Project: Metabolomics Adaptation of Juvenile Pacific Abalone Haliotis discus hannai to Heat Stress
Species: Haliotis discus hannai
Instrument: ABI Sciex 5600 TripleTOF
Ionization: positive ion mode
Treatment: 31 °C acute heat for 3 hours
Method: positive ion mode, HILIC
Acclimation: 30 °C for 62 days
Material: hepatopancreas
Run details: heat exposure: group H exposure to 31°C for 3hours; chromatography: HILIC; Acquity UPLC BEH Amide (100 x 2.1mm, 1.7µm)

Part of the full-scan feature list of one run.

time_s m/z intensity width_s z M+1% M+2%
301 614.654 6.7e3 6 1 37 57
301 313.078 6.1e3 3 - - -
301 278.828 5.6e3 7 - - -
301 876.571 4.9e3 7 - - -
301 814.571 4.3e3 6 - - -
301 714.615 4.2e3 6 - - -
301 454.696 3.5e3 7 - - -
301 677.655 3.4e3 7 - - -
301 638.699 3.4e3 7 - - -
301 364.098 3.3e3 3 - - -
301 912.551 3.0e3 5 1 41 -
301 696.633 3.0e3 6 1 64 26
301 318.783 2.9e3 7 - - -
301 695.635 2.7e3 6 - - -
301 160.900 4.9e3 13 - - -
302 253.130 2.5e4 10 1 11 8
302 521.137 7.0e3 4 1 18 -
302 273.120 6.5e3 6 - - -
302 267.109 4.2e3 12 - - -
303 183.052 9.3e3 15 - - -
303 310.151 4.3e3 6 - - -
303 239.138 3.5e3 3 - - -
303 319.055 2.8e3 3 - - -
303 81.044 1.9e4 6 - - -
303 229.076 1.1e4 3 - - -
303 168.004 7.6e3 4 - - -
303 240.052 4.3e3 11 - - -
304 308.195 2.2e4 4 1 16 -
304 410.203 6.6e3 9 1 26 -
304 182.116 6.0e3 4 - - -
304 172.096 5.5e3 4 - - -
304 523.287 4.7e3 12 - - -
304 396.188 3.8e3 12 - - -
304 60.080 2.8e3 3 - - -
304 306.202 2.7e3 3 - - -
305 277.175 1.6e4 4 - - -
305 458.271 1.4e4 3 1 27 -
305 206.119 4.4e3 4 - - -
305 269.125 4.4e3 11 - - -
305 116.070 2.0e4 7 1 6 -
305 161.090 1.4e4 3 - - -
305 492.251 1.2e4 7 1 30 -
305 208.002 7.4e3 3 - - -
305 501.327 4.9e3 4 1 25 -
305 516.250 4.6e3 12 1 29 -
305 539.281 4.0e3 7 - - -
305 376.169 3.4e3 4 - - -
305 607.244 3.2e3 4 1 43 -
305 838.296 3.1e3 4 1 42 -
306 70.065 2.2e4 8 - - -
306 256.080 1.5e4 4 - - -
306 338.072 1.2e4 6 1 16 -
306 559.343 1.1e4 4 1 34 -
306 283.104 8.9e3 8 - - -
306 200.047 7.8e3 7 - - -
306 447.136 7.4e3 4 - - -
306 112.086 6.5e3 8 - - -
306 247.174 4.0e3 8 - - -
306 356.083 2.8e3 7 - - -
307 245.148 2.3e4 8 - - -
307 258.180 1.2e4 4 - - -
308 204.122 1.7e4 9 - - -
308 430.154 7.2e3 5 - - -
308 322.077 6.5e3 4 - - -
308 142.085 4.0e3 5 - - -
308 360.034 3.0e3 3 - - -
308 190.106 2.8e3 3 - - -
308 406.217 2.8e3 4 1 36 -
308 471.315 2.6e3 5 - - -
308 268.050 2.5e4 3 - - -
308 257.149 1.2e4 8 - - -
308 364.095 1.2e4 5 - - -
308 160.095 1.1e4 4 - - -
308 313.115 8.9e3 3 - - -
308 186.104 6.4e3 3 - - -
308 304.175 5.6e3 5 - - -
308 191.102 2.7e3 3 - - -
309 224.623 2.7e4 6 2 30 -
309 426.195 1.5e4 3 1 19 -
309 114.090 9.1e3 7 - - -
309 302.216 7.2e3 4 - - -
309 211.141 2.6e3 5 - - -
309 71.012 2.5e3 26 - - -
310 119.088 2.4e4 14 - - -
310 222.132 1.5e4 4 - - -
310 138.054 1.5e4 10 - - -
310 235.165 1.2e4 3 - - -
310 391.182 1.0e4 3 - - -
310 285.186 9.4e3 25 - - -
310 126.021 7.4e3 18 - - -
310 120.101 6.8e3 10 - - -
310 505.212 2.8e3 3 - - -
310 469.337 2.7e3 7 - - -
310 365.237 2.5e4 3 1 16 -
310 252.144 1.3e4 4 - - -
310 454.345 1.3e4 23 - - -
310 76.075 1.1e4 5 - - -
310 187.036 7.1e3 4 - - -
310 150.111 4.1e3 4 - - -
310 380.249 3.3e3 3 - - -
310 299.232 3.2e3 5 - - -
311 235.429 2.1e4 4 - - -
311 261.146 8.7e3 4 - - -
311 336.099 7.5e3 4 - - -
311 362.241 6.3e3 5 - - -
311 246.151 3.9e3 3 - - -
312 253.153 1.6e4 4 1 15 -
312 339.125 9.0e3 4 - - -
312 256.299 2.9e3 20 - - -
312 611.182 2.8e3 26 - - -
312 537.171 4.8e3 4 - - -
312 344.216 3.2e3 22 - - -
312 455.347 2.8e3 23 - - -
313 372.248 2.7e4 23 1 19 -
313 288.202 2.2e4 3 1 17 -
313 216.042 1.4e4 3 - - -
313 577.247 1.4e4 5 1 29 12
313 294.100 1.1e4 5 - - -
313 485.331 9.8e3 23 1 35 -
313 387.258 5.7e3 3 - - -
313 188.126 5.2e3 4 - - -
313 265.129 3.9e3 12 - - -
313 304.222 3.8e3 6 - - -
313 345.235 3.7e3 6 - - -
313 326.207 3.2e3 5 - - -
313 348.066 2.6e3 3 - - -
314 490.233 2.7e4 6 - - -
314 174.086 2.6e4 16 - - -
314 244.201 2.3e4 6 - - -
314 284.123 1.9e4 4 - - -
314 465.170 1.8e4 3 1 20 -
314 242.138 1.4e4 23 - - -
314 483.181 1.4e4 3 - - -
314 358.233 1.1e4 23 1 29 -
314 267.087 7.8e3 5 - - -
314 310.175 7.5e3 23 - - -
314 201.116 7.1e3 3 - - -
314 521.134 7.1e3 4 - - -
314 260.652 7.1e3 7 - - -
314 127.096 5.4e3 17 - - -
314 176.127 5.1e3 3 - - -
314 301.153 3.9e3 3 - - -
314 436.119 3.8e3 5 - - -
314 291.091 3.4e3 3 - - -
314 306.108 3.0e3 3 - - -
314 317.192 2.7e3 4 - - -
314 499.310 2.7e3 3 - - -
314 157.096 5.5e3 6 - - -
314 505.162 3.5e3 3 - - -
314 225.159 3.2e3 16 - - -
314 539.171 3.2e3 3 - - -
314 381.212 2.9e3 4 - - -
314 808.298 2.5e3 6 1 47 -
316 384.099 9.9e3 8 - - -
316 223.616 8.5e3 5 - - -
316 125.070 3.5e3 3 - - -
316 635.368 3.3e3 3 - - -
316 296.136 3.1e3 5 - - -
316 68.049 1.8e4 3 - - -
316 101.070 1.1e4 3 - - -
316 861.295 8.3e3 6 1 49 34
316 498.398 3.9e3 7 - - -
316 840.366 3.5e3 5 1 48 -
316 401.238 3.2e3 3 1 29 -
316 513.340 2.8e3 3 - - -
316 623.275 2.8e3 3 - - -
316 165.063 2.6e3 3 - - -
317 130.096 1.2e4 7 - - -
317 142.649 6.6e3 4 - - -
317 591.344 5.4e3 3 - - -
317 120.100 5.4e3 17 - - -
317 294.178 3.1e3 3 - - -
317 328.257 2.8e3 12 - - -
318 329.242 1.1e4 23 1 30 -
318 264.143 8.6e3 13 - - -
318 173.091 8.0e3 8 - - -
318 98.975 5.4e3 7 - - -
318 232.074 4.9e3 10 - - -
318 388.242 4.8e3 15 - - -
318 261.169 3.9e3 4 - - -
318 315.226 3.6e3 21 - - -
318 327.006 3.2e3 6 - - -
318 328.259 3.2e3 8 - - -
318 343.221 2.9e3 9 - - -
318 385.103 2.6e3 5 - - -
318 145.096 2.1e4 15 - - -
318 212.138 2.0e4 4 - - -
318 231.169 1.7e4 11 - - -
318 258.180 1.6e4 13 - - -
318 256.080 1.4e4 3 - - -
318 104.070 1.0e4 3 - - -
318 272.196 1.0e4 14 - - -
318 279.158 7.3e3 26 - - -
318 229.154 7.2e3 23 - - -
318 86.059 6.5e3 3 - - -
318 406.109 5.9e3 9 1 27 -
318 192.121 5.9e3 3 - - -
318 214.143 4.8e3 16 - - -
318 206.084 4.4e3 5 - - -
318 316.149 3.9e3 6 - - -
318 223.030 3.7e3 3 - - -
318 471.314 3.4e3 13 - - -
318 547.819 3.3e3 3 - - -
318 470.367 3.0e3 6 - - -
318 573.318 3.0e3 5 - - -
318 273.180 2.9e3 5 - - -
318 508.249 2.9e3 9 - - -
318 522.301 2.7e3 4 - - -
318 534.258 2.6e3 12 - - -
319 525.305 7.0e3 3 2 41 -
319 142.085 6.9e3 4 - - -
319 171.057 5.9e3 3 - - -
319 362.086 4.8e3 3 - - -
319 292.174 4.6e3 3 - - -
319 168.148 4.0e3 4 - - -
319 330.041 3.4e3 3 - - -
319 178.085 2.8e3 4 - - -
319 240.122 2.8e3 8 - - -
319 278.159 2.7e3 8 - - -
320 503.291 6.8e3 3 2 45 -
320 266.054 6.3e3 5 - - -
320 202.063 6.2e3 3 - - -
320 243.169 5.8e3 16 - - -
320 379.100 3.0e3 3 - - -
320 341.144 2.6e4 4 1 19 -
320 310.070 1.7e4 3 - - -
320 176.127 1.1e4 3 - - -
320 481.278 8.1e3 3 2 42 -
320 294.097 6.5e3 3 - - -
320 363.126 5.5e3 4 - - -
320 184.132 4.2e3 9 - - -
320 944.525 2.8e3 3 - - -
321 459.266 8.0e3 3 - - -
321 209.163 4.8e3 25 - - -
321 900.499 4.2e3 3 1 57 -
321 312.190 2.9e3 8 - - -
321 166.085 2.8e3 4 - - -
322 246.636 2.0e4 5 2 26 -
322 111.043 1.8e4 17 - - -
322 437.252 9.2e3 3 - - -
322 407.226 8.0e3 8 1 25 -
322 267.131 6.7e3 10 - - -
322 856.471 6.6e3 3 - - -
322 304.174 5.8e3 3 - - -
322 447.135 3.2e3 3 - - -
322 351.123 2.5e3 6 - - -
322 381.131 2.5e3 4 - - -
323 415.239 8.6e3 4 - - -
323 505.212 5.8e3 3 - - -
323 552.187 3.3e3 4 - - -
323 151.041 3.1e3 11 - - -
323 374.236 3.0e3 5 - - -
323 82.064 2.9e3 11 - - -
323 389.192 2.7e3 3 - - -
323 761.243 1.5e4 3 1 32 -
323 745.271 1.2e4 4 1 30 -
323 203.138 1.1e4 5 - - -
323 192.122 9.7e3 3 - - -
323 220.069 9.4e3 2 - - -
323 219.132 7.5e3 5 - - -
323 812.445 6.5e3 3 - - -
323 139.015 3.2e3 3 - - -
323 371.102 2.7e3 7 - - -
323 213.122 2.6e3 12 - - -
324 222.132 1.9e4 3 - - -
324 160.095 1.6e4 4 - - -
324 183.061 1.5e4 4 - - -
324 92.015 9.4e3 3 - - -
324 305.078 7.4e3 5 - - -
324 768.419 7.1e3 3 - - -
324 336.100 6.7e3 3 - - -
324 337.099 6.1e3 3 - - -
324 479.172 4.9e3 4 1 32 -
324 395.093 4.3e3 10 - - -
324 306.158 4.0e3 5 - - -
324 284.991 3.6e3 3 - - -
324 109.075 3.1e3 4 - - -
325 132.064 2.3e4 3 - - -
325 218.148 1.3e4 3 - - -
325 379.170 1.3e4 4 - - -
325 272.195 6.9e3 5 - - -
325 327.077 5.7e3 5 1 14 -
325 478.177 5.5e3 4 - - -
325 845.323 5.1e3 13 1 47 -
325 86.059 5.0e3 4 - - -
325 373.098 4.4e3 3 1 32 47
325 532.246 3.2e3 7 1 44 -
325 68.049 2.7e3 4 - - -
326 335.143 2.6e4 4 - - -
326 307.148 1.3e4 3 1 15 -
326 357.125 1.2e4 4 - - -
326 289.138 9.5e3 4 - - -
326 500.158 7.6e3 4 - - -
326 724.395 6.1e3 3 - - -
326 401.151 5.0e3 5 1 27 -
326 317.132 4.0e3 4 - - -
326 349.109 3.3e3 5 - - -
326 693.390 2.9e3 2 - - -
326 417.244 2.5e3 5 - - -
327 281.146 2.1e4 15 1 19 -
327 275.159 2.1e4 4 - - -
327 137.044 1.4e4 3 - - -
327 263.123 6.4e3 2 - - -
327 175.117 5.2e3 5 - - -
327 172.132 4.8e3 4 - - -
327 282.665 3.6e3 4 - - -
327 354.173 2.9e3 4 - - -
327 447.158 2.5e3 3 - - -
327 348.175 1.5e4 3 - - -
327 265.110 1.2e4 7 1 14 -
327 186.111 1.1e4 4 - - -
327 431.140 1.0e4 4 - - -
327 280.162 6.3e3 14 - - -
327 394.230 6.0e3 12 - - -
327 122.070 5.1e3 8 - - -
327 433.228 4.0e3 2 - - -
327 507.312 3.5e3 17 - - -
327 380.213 2.6e3 4 - - -
328 158.116 2.0e4 6 - - -
328 501.260 1.1e4 4 1 25 -
328 135.046 8.4e3 3 - - -
328 345.946 7.9e3 3 - - -
328 239.982 3.8e3 5 - - -
328 513.909 2.8e3 4 - - -
328 273.166 2.8e3 10 - - -
328 385.939 2.7e3 4 - - -
329 279.974 7.0e3 5 - - -
329 571.220 7.0e3 3 - - -
329 212.934 4.6e3 8 - - -
329 475.102 4.2e3 4 - - -
330 237.156 2.4e4 6 1 14 -
330 340.881 2.4e4 6 - - -
330 134.018 1.9e4 5 - - -
330 166.083 1.3e4 3 - - -
330 321.985 7.9e3 4 - - -
330 256.013 7.3e3 4 - - -
330 361.977 4.4e3 4 - - -
330 509.949 4.2e3 4 - - -
330 780.795 4.0e3 5 - - -
330 427.947 3.3e3 5 - - -
330 758.811 3.0e3 6 - - -
330 443.979 2.9e3 4 - - -
330 591.954 2.8e3 4 - - -
330 968.777 2.6e3 6 - - -
330 496.956 2.7e4 4 1 10 -
330 515.005 2.7e4 3 - - -
330 350.999 2.6e4 4 - - -
330 644.931 2.3e4 3 1 14 -
330 422.883 2.3e4 5 1 7 -
330 230.123 2.2e4 4 1 12 -
330 400.902 2.2e4 5 1 7 -
330 620.968 2.2e4 3 - - -
330 438.914 2.1e4 4 1 11 -
330 210.956 2.0e4 5 - - -
330 520.917 1.8e4 4 - - -
330 376.940 1.8e4 4 - - -
330 504.886 1.8e4 4 1 15 -
330 586.888 1.7e4 4 1 12 -
330 140.067 1.7e4 4 - - -
330 446.844 1.7e4 5 - - -
330 578.959 1.5e4 3 - - -
330 458.941 1.5e4 4 1 10 -
330 540.944 1.5e4 4 1 14 -
330 146.115 1.4e4 4 - - -
330 298.023 1.3e4 3 - - -
330 726.934 1.3e4 3 1 16 -
330 460.922 1.2e4 4 - - -
330 668.892 1.2e4 4 - - -
330 484.883 1.2e4 5 - - -
330 564.908 1.1e4 4 1 15 -
330 482.904 1.1e4 4 - - -
330 646.908 1.1e4 4 - - -
330 602.918 1.1e4 4 - - -
330 702.972 1.1e4 3 - - -
330 622.950 9.5e3 3 - - -
330 648.889 9.4e3 4 1 17 -
330 542.925 9.0e3 4 - - -
330 528.848 8.9e3 5 - - -
330 728.913 8.9e3 4 - - -
330 462.900 8.7e3 6 - - -
330 750.894 8.0e3 3 - - -
330 62.981 8.0e3 5 - - -
330 597.007 7.9e3 3 - - -
330 812.894 7.8e3 3 - - -
330 152.069 7.8e3 4 - - -
330 566.885 7.6e3 4 - - -
330 624.927 7.6e3 4 1 18 -
330 610.848 7.6e3 4 - - -
330 954.682 7.6e3 4 - - -
330 808.937 7.3e3 3 - - -
330 730.891 6.9e3 4 - - -
330 84.963 6.8e3 5 - - -
330 301.139 6.7e3 6 1 17 -
330 650.870 6.6e3 4 - - -
330 552.807 6.6e3 5 - - -
330 810.915 6.0e3 4 - - -
330 814.872 6.0e3 4 - - -
330 590.847 6.0e3 5 - - -
330 832.897 5.8e3 3 - - -
330 506.865 5.6e3 5 - - -
